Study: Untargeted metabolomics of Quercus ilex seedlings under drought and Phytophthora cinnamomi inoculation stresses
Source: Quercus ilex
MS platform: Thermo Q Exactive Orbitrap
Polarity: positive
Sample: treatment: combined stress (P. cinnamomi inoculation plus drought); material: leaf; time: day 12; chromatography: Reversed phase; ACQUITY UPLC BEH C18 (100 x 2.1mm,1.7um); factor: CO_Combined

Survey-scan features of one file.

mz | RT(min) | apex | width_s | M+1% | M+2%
84.959 | 10.18 | 1.9e7 | 3 | - | -
250.214 | 10.21 | 2.0e8 | 2 | 15 | 1
228.232 | 10.21 | 1.9e8 | 2 | 15 | 1
352.245 | 10.23 | 3.5e7 | 2 | 20 | 2
300.229 | 10.24 | 1.5e8 | 4 | 19 | 2
278.248 | 10.24 | 6.1e7 | 4 | 19 | 2
84.959 | 10.24 | 1.9e7 | 3 | - | -
84.959 | 10.27 | 1.9e7 | 4 | - | -
375.250 | 10.30 | 1.3e7 | 2 | 21 | -
539.318 | 10.31 | 1.4e7 | 2 | 28 | 6
352.245 | 10.32 | 4.7e7 | 2 | 19 | 4
276.229 | 10.32 | 6.3e8 | 2 | 17 | 1
254.247 | 10.32 | 5.3e8 | 2 | 17 | 1
338.200 | 10.32 | 2.8e7 | 2 | 19 | 2
172.133 | 10.32 | 1.5e7 | 2 | 9 | -
529.469 | 10.33 | 2.3e7 | 2 | 36 | 6
388.393 | 10.34 | 1.0e8 | 3 | 29 | 4
264.229 | 10.37 | 5.4e7 | 3 | 16 | 1
242.247 | 10.37 | 5.0e7 | 3 | 16 | 1
375.250 | 10.37 | 3.6e7 | 2 | 23 | 3
84.959 | 10.38 | 1.9e7 | 4 | - | -
539.318 | 10.40 | 1.4e7 | 2 | 28 | 6
297.240 | 10.41 | 2.1e7 | 2 | 17 | -
337.234 | 10.41 | 1.7e7 | 2 | 19 | -
341.266 | 10.42 | 1.5e7 | 2 | 18 | 2
84.959 | 10.43 | 1.9e7 | 3 | - | -
264.229 | 10.44 | 2.8e7 | 2 | 16 | -
242.247 | 10.44 | 2.0e7 | 2 | 18 | -
84.959 | 10.45 | 1.9e7 | 3 | - | -
302.245 | 10.47 | 1.0e9 | 2 | 19 | 2
280.263 | 10.47 | 5.9e8 | 2 | 19 | 2
364.215 | 10.47 | 3.7e7 | 2 | 19 | 2
263.236 | 10.47 | 2.8e7 | 2 | 19 | 2
581.500 | 10.47 | 1.8e7 | 2 | 42 | 8
559.519 | 10.47 | 1.5e7 | 2 | 46 | 10
318.219 | 10.47 | 1.4e7 | 4 | 21 | 7
87.080 | 10.48 | 3.3e7 | 3 | - | -
399.307 | 10.50 | 2.2e7 | 3 | 23 | 4
355.281 | 10.50 | 2.1e7 | 3 | 20 | 2
443.333 | 10.51 | 1.8e7 | 3 | 26 | 4
104.107 | 10.52 | 1.7e7 | 3 | 5 | -
337.271 | 10.54 | 3.6e8 | 2 | 21 | 2
297.278 | 10.54 | 9.9e7 | 2 | 20 | 2
290.245 | 10.54 | 9.4e7 | 2 | 19 | 2
268.263 | 10.54 | 7.4e7 | 2 | 18 | 1
481.364 | 10.55 | 3.0e7 | 2 | 32 | 5
84.959 | 10.56 | 2.0e7 | 6 | 1 | -
317.178 | 10.58 | 1.6e7 | 2 | 19 | 2
278.245 | 10.59 | 1.9e7 | 2 | 18 | -
377.265 | 10.59 | 1.7e7 | 2 | 23 | 3
256.263 | 10.59 | 1.4e7 | 2 | 18 | -
87.080 | 10.63 | 4.2e7 | 2 | - | -
84.959 | 10.63 | 2.1e7 | 3 | - | -
278.245 | 10.65 | 3.2e8 | 2 | 17 | 1
256.263 | 10.65 | 2.2e8 | 2 | 17 | 1
533.501 | 10.65 | 1.8e7 | 2 | 34 | 6
481.364 | 10.67 | 6.3e7 | 2 | 33 | 5
90.976 | 10.68 | 1.2e7 | 2 | - | -
87.080 | 10.70 | 4.5e7 | 5 | - | -
84.959 | 10.70 | 2.2e7 | 3 | - | -
101.096 | 10.70 | 1.9e7 | 23 | - | -
282.279 | 10.72 | 2.2e9 | 2 | 19 | 2
585.532 | 10.72 | 1.6e8 | 2 | 38 | 8
563.550 | 10.72 | 1.6e8 | 2 | 37 | 8
372.248 | 10.72 | 2.8e7 | 2 | 21 | -
265.252 | 10.72 | 1.7e7 | 2 | 18 | -
304.260 | 10.73 | 2.5e9 | 2 | 19 | 2
366.231 | 10.73 | 7.4e7 | 3 | 20 | 2
301.252 | 10.73 | 1.4e7 | 2 | 42 | -
320.234 | 10.73 | 1.4e7 | 4 | 22 | 7
84.959 | 10.74 | 1.6e7 | 2 | - | -
87.080 | 10.76 | 5.0e7 | 3 | - | -
353.265 | 10.76 | 3.0e7 | 2 | 19 | 2
84.959 | 10.76 | 2.0e7 | 1 | - | -
292.261 | 10.77 | 3.6e7 | 2 | 18 | 1
270.279 | 10.77 | 2.5e7 | 2 | 19 | 2
87.080 | 10.80 | 5.1e7 | 4 | - | -
90.976 | 10.82 | 1.5e7 | 7 | - | -
379.281 | 10.82 | 2.2e7 | 2 | 24 | 3
330.276 | 10.82 | 1.3e7 | 2 | 22 | -
84.959 | 10.85 | 2.1e7 | 2 | - | -
87.080 | 10.89 | 5.8e7 | 8 | - | -
84.959 | 10.91 | 2.3e7 | 4 | - | -
90.976 | 10.91 | 1.6e7 | 6 | - | -
84.959 | 10.95 | 2.1e7 | 2 | - | -
90.976 | 10.96 | 1.7e7 | 4 | - | -
647.568 | 10.96 | 2.4e7 | 2 | 44 | 10
306.276 | 10.99 | 1.4e7 | 2 | 20 | -
90.976 | 11.02 | 1.9e7 | 4 | - | -
413.266 | 11.03 | 8.1e7 | 2 | 26 | 4
332.292 | 11.03 | 1.4e7 | 2 | 22 | -
393.297 | 11.05 | 2.4e7 | 2 | 23 | 3
87.080 | 11.05 | 5.6e7 | 2 | - | -
84.959 | 11.08 | 2.5e7 | 9 | - | -
87.080 | 11.11 | 5.9e7 | 3 | - | -
87.080 | 11.13 | 6.5e7 | 5 | - | -
522.596 | 11.15 | 3.4e7 | 3 | 37 | 8
84.959 | 11.17 | 2.6e7 | 3 | - | -
84.959 | 11.21 | 2.5e7 | 1 | - | -
87.080 | 11.22 | 6.6e7 | 3 | - | -
87.080 | 11.25 | 5.8e7 | 2 | - | -
87.080 | 11.26 | 6.5e7 | 3 | - | -
550.627 | 11.27 | 2.9e7 | 3 | 44 | 8
84.959 | 11.27 | 2.6e7 | 3 | - | -
441.297 | 11.29 | 2.6e7 | 7 | 30 | 4
84.959 | 11.30 | 2.5e7 | 3 | - | -
90.976 | 11.31 | 2.2e7 | 18 | - | -
360.323 | 11.32 | 2.2e7 | 2 | 24 | 3
84.959 | 11.35 | 2.6e7 | 2 | - | -
90.976 | 11.35 | 2.1e7 | 2 | - | -
87.080 | 11.37 | 6.9e7 | 8 | - | -
84.959 | 11.43 | 2.7e7 | 5 | - | -
87.080 | 11.50 | 6.8e7 | 6 | - | -
84.959 | 11.50 | 2.8e7 | 4 | - | -
90.976 | 11.51 | 2.4e7 | 9 | - | -
87.080 | 11.55 | 7.1e7 | 3 | - | -
84.959 | 11.55 | 2.8e7 | 4 | - | -
87.080 | 11.58 | 6.6e7 | 2 | - | -
84.959 | 11.60 | 2.9e7 | 2 | - | -
87.080 | 11.61 | 5.6e7 | 1 | - | -
133.034 | 11.64 | 7.9e7 | 50 | - | -
84.959 | 11.68 | 2.9e7 | 6 | - | -
133.034 | 11.72 | 8.4e7 | 4 | - | -
84.959 | 11.73 | 2.8e7 | 2 | - | -
87.080 | 11.76 | 5.1e7 | 2 | - | -
84.959 | 11.77 | 2.9e7 | 3 | - | -
87.080 | 11.82 | 7.4e7 | 4 | - | -
84.959 | 11.82 | 3.0e7 | 3 | - | -
87.080 | 11.83 | 6.8e7 | 2 | - | -
90.976 | 11.88 | 2.6e7 | 28 | - | -
87.080 | 11.88 | 6.3e7 | 2 | - | -
87.080 | 11.95 | 7.5e7 | 2 | - | -
84.959 | 11.95 | 3.2e7 | 5 | - | -
133.034 | 11.96 | 9.5e7 | 14 | - | -
87.080 | 11.97 | 7.0e7 | 2 | - | -
90.976 | 12.03 | 2.6e7 | 3 | - | -
84.959 | 12.04 | 3.1e7 | 6 | - | -
497.396 | 12.06 | 4.4e7 | 2 | 34 | 6
87.080 | 12.07 | 7.3e7 | 1 | - | -
84.959 | 12.09 | 3.2e7 | 1 | - | -
87.080 | 12.09 | 7.9e7 | 3 | - | -
84.959 | 12.13 | 3.0e7 | 2 | - | -
84.959 | 12.15 | 3.4e7 | 1 | - | -
87.080 | 12.15 | 7.5e7 | 4 | - | -
84.959 | 12.16 | 3.0e7 | 3 | - | -
133.034 | 12.21 | 1.1e8 | 12 | - | -
87.080 | 12.24 | 7.1e7 | 2 | - | -
84.959 | 12.24 | 3.1e7 | 4 | - | -
87.080 | 12.28 | 6.9e7 | 3 | - | -
87.080 | 12.29 | 6.1e7 | 2 | - | -
133.034 | 12.32 | 1.1e8 | 7 | - | -
84.959 | 12.36 | 3.4e7 | 5 | - | -
87.080 | 12.40 | 7.3e7 | 6 | - | -
133.034 | 12.44 | 1.2e8 | 6 | - | -
142.948 | 12.46 | 1.9e7 | 67 | - | -
133.034 | 12.47 | 1.2e8 | 2 | - | -
84.959 | 12.48 | 3.2e7 | 3 | - | -
90.976 | 12.49 | 2.8e7 | 29 | - | -
84.959 | 12.51 | 3.2e7 | 3 | - | -
125.986 | 12.51 | 1.5e7 | 109 | - | -
133.034 | 12.56 | 1.2e8 | 6 | - | -
87.080 | 12.56 | 7.4e7 | 8 | - | -
87.080 | 12.58 | 7.1e7 | 8 | - | -
84.959 | 12.58 | 3.2e7 | 1 | - | -
133.034 | 12.61 | 1.2e8 | 3 | - | -
84.959 | 12.61 | 3.1e7 | 2 | - | -
84.959 | 12.68 | 3.1e7 | 1 | - | -
569.432 | 12.69 | 2.3e7 | 3 | 40 | -
553.458 | 12.69 | 8.1e7 | 3 | 37 | 8
165.061 | 12.70 | 3.0e7 | 91 | 3 | 2
142.948 | 12.71 | 2.1e7 | 32 | - | -
84.959 | 12.71 | 3.0e7 | 2 | - | -
90.976 | 12.72 | 2.8e7 | 8 | - | -
133.034 | 12.74 | 1.3e8 | 8 | - | -
87.080 | 12.74 | 7.0e7 | 3 | - | -
84.959 | 12.75 | 3.0e7 | 2 | - | -
87.080 | 12.76 | 6.7e7 | 1 | - | -
74.096 | 12.76 | 1.6e7 | 141 | - | -
158.964 | 12.76 | 2.1e7 | 132 | - | -
226.951 | 12.76 | 1.5e7 | 124 | - | -
84.959 | 12.78 | 3.3e7 | 2 | - | -
164.930 | 12.79 | 1.3e7 | 93 | - | -
87.080 | 12.80 | 7.7e7 | 3 | - | -
84.959 | 12.81 | 3.5e7 | 2 | - | -
84.959 | 12.83 | 3.3e7 | 1 | - | -
90.976 | 12.83 | 2.8e7 | 14 | - | -
133.034 | 12.84 | 1.3e8 | 20 | - | -
87.080 | 12.88 | 7.3e7 | 2 | - | -
84.959 | 12.88 | 3.5e7 | 4 | - | -
87.080 | 12.91 | 6.3e7 | 3 | - | -
202.113 | 12.92 | 1.5e7 | 111 | 10 | -
201.109 | 12.93 | 1.8e8 | 113 | - | -
84.959 | 12.93 | 3.8e7 | 2 | - | -
155.068 | 12.94 | 1.7e7 | 60 | 7 | -
87.080 | 12.94 | 7.5e7 | 4 | - | -
84.959 | 12.95 | 4.0e7 | 2 | - | -
101.008 | 12.95 | 1.6e7 | 90 | 2 | -
134.035 | 12.96 | 1.7e7 | 99 | - | -
87.080 | 13.03 | 7.8e7 | 6 | - | -
84.960 | 13.06 | 7.9e7 | 2 | 1 | -
173.028 | 13.07 | 2.9e7 | 57 | 4 | 7
135.032 | 13.07 | 2.8e7 | 94 | - | -
103.006 | 13.07 | 2.8e7 | 16 | 3 | -
177.007 | 13.07 | 2.0e7 | 15 | 5 | -
150.015 | 13.07 | 1.8e7 | 16 | - | -
116.986 | 13.08 | 4.7e8 | 17 | 2 | 1
200.983 | 13.08 | 4.3e7 | 18 | - | -
158.012 | 13.09 | 4.1e7 | 15 | - | -
120.979 | 13.09 | 1.8e7 | 18 | 3 | -
144.981 | 13.09 | 1.3e7 | 16 | 4 | -
149.012 | 13.09 | 5.6e8 | 16 | - | -
181.038 | 13.09 | 4.0e7 | 16 | 4 | 1
134.996 | 13.09 | 3.8e7 | 17 | - | -
125.986 | 13.09 | 2.9e7 | 12 | 4 | -
153.005 | 13.09 | 1.4e7 | 17 | - | -
84.959 | 13.10 | 7.9e7 | 3 | - | -
166.985 | 13.11 | 1.9e7 | 17 | 5 | -
175.985 | 13.12 | 2.1e7 | 20 | - | -
168.957 | 13.12 | 1.7e7 | 15 | - | -
87.080 | 13.15 | 7.9e7 | 2 | - | -
164.984 | 13.16 | 5.8e7 | 9 | - | -
153.070 | 13.16 | 2.0e7 | 6 | 5 | -
132.958 | 13.17 | 2.4e7 | 8 | 2 | -
140.952 | 13.17 | 2.7e7 | 8 | - | -
172.978 | 13.18 | 8.2e7 | 8 | 19 | 56
176.974 | 13.18 | 3.2e7 | 8 | - | -
87.080 | 13.18 | 9.7e7 | 3 | 5 | -
142.949 | 13.18 | 1.4e7 | 8 | 14 | 71
101.096 | 13.19 | 5.0e7 | 137 | 7 | -
87.080 | 13.21 | 8.9e7 | 1 | - | -
98.984 | 13.21 | 5.0e7 | 10 | - | -
75.044 | 13.21 | 1.4e7 | 166 | - | -
87.080 | 13.22 | 9.0e7 | 4 | - | -
216.999 | 13.23 | 2.6e7 | 4 | 5 | -
249.025 | 13.23 | 1.4e7 | 4 | 6 | -
139.054 | 13.28 | 1.3e7 | 7 | - | -
151.005 | 13.32 | 2.8e7 | 11 | - | -
125.039 | 13.32 | 1.4e7 | 20 | - | -
98.984 | 13.33 | 8.2e7 | 6 | - | -
163.976 | 13.35 | 6.6e7 | 4 | - | -
173.029 | 13.36 | 3.9e7 | 18 | - | -
118.979 | 13.37 | 4.6e7 | 16 | - | -
196.003 | 13.39 | 3.5e7 | 16 | 4 | -
98.984 | 13.39 | 8.5e7 | 5 | - | -
136.989 | 13.39 | 1.5e7 | 18 | - | -
215.948 | 13.40 | 1.4e7 | 20 | - | -
98.984 | 13.44 | 7.7e7 | 4 | - | -
163.976 | 13.44 | 8.2e7 | 7 | 3 | 1
163.976 | 13.49 | 7.8e7 | 4 | - | -
98.984 | 13.50 | 7.6e7 | 8 | - | -
163.976 | 13.55 | 7.3e7 | 6 | - | -
98.984 | 13.67 | 6.8e7 | 5 | - | -
163.976 | 13.73 | 5.6e7 | 3 | - | -
163.976 | 13.81 | 5.0e7 | 2 | - | -
98.984 | 13.86 | 6.5e7 | 5 | - | -
163.976 | 13.86 | 4.7e7 | 7 | - | -
98.984 | 13.93 | 6.3e7 | 9 | - | -
163.976 | 13.98 | 4.2e7 | 8 | - | -
98.984 | 14.09 | 5.4e7 | 2 | - | -
163.976 | 14.11 | 3.6e7 | 29 | - | -
98.984 | 14.17 | 5.7e7 | 1 | - | -
98.984 | 14.30 | 5.7e7 | 3 | - | -
98.984 | 14.42 | 5.0e7 | 5 | 0 | -
163.976 | 14.61 | 2.9e7 | 12 | - | -
98.984 | 14.83 | 4.1e7 | 2 | - | -
98.984 | 14.92 | 4.1e7 | 2 | - | -
163.976 | 14.95 | 2.6e7 | 3 | - | -
98.984 | 14.96 | 4.1e7 | 3 | - | -
